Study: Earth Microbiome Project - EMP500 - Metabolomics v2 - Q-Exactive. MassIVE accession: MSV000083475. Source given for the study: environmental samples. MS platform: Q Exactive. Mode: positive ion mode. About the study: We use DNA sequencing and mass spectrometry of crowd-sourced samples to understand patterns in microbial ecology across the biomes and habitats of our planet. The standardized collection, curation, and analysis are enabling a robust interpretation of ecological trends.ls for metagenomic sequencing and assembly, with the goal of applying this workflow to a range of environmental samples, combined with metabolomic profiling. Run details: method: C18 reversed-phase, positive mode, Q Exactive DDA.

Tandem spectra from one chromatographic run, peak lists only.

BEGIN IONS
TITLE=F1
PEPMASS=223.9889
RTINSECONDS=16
71.073 4
80.948 19
86.096 100
128.019 10
134.999 3
162.097 4
162.994 4
164.943 89
178.086 5
190.988 21
200.923 11
200.973 9
206.045 5
218.934 9
218.983 55
END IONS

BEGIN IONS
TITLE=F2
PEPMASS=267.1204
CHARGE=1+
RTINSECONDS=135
74.060 15
107.010 11
120.080 16
166.086 11
180.027 8
183.099 8
267.120 100
END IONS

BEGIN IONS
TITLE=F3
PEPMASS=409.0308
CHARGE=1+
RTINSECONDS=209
58.066 29
86.096 100
409.031 33
END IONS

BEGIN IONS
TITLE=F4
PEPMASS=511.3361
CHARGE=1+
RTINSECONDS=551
174.039 6
183.001 6
451.322 24
479.311 35
511.341 100
END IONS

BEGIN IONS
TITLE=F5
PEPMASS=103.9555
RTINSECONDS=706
60.081 3
62.929 100
END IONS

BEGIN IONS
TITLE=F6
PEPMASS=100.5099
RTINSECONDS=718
57.935 19
58.943 6
59.061 7
59.931 100
72.937 19
75.945 8
89.002 39
90.948 14
93.956 9
98.007 22
END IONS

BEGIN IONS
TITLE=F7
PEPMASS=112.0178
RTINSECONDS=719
70.942 100
88.004 4
88.952 77
89.002 62
98.007 29
106.963 25
END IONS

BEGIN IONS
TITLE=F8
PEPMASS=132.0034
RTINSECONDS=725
62.929 35
72.937 100
73.029 4
88.004 8
90.903 35
90.948 78
97.008 11
99.003 30
103.956 4
108.914 5
108.958 26
113.964 73
121.966 30
122.019 66
126.924 4
END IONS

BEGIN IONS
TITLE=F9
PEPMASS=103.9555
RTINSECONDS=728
58.066 3
60.987 4
62.929 30
78.997 13
97.008 100
99.003 8
END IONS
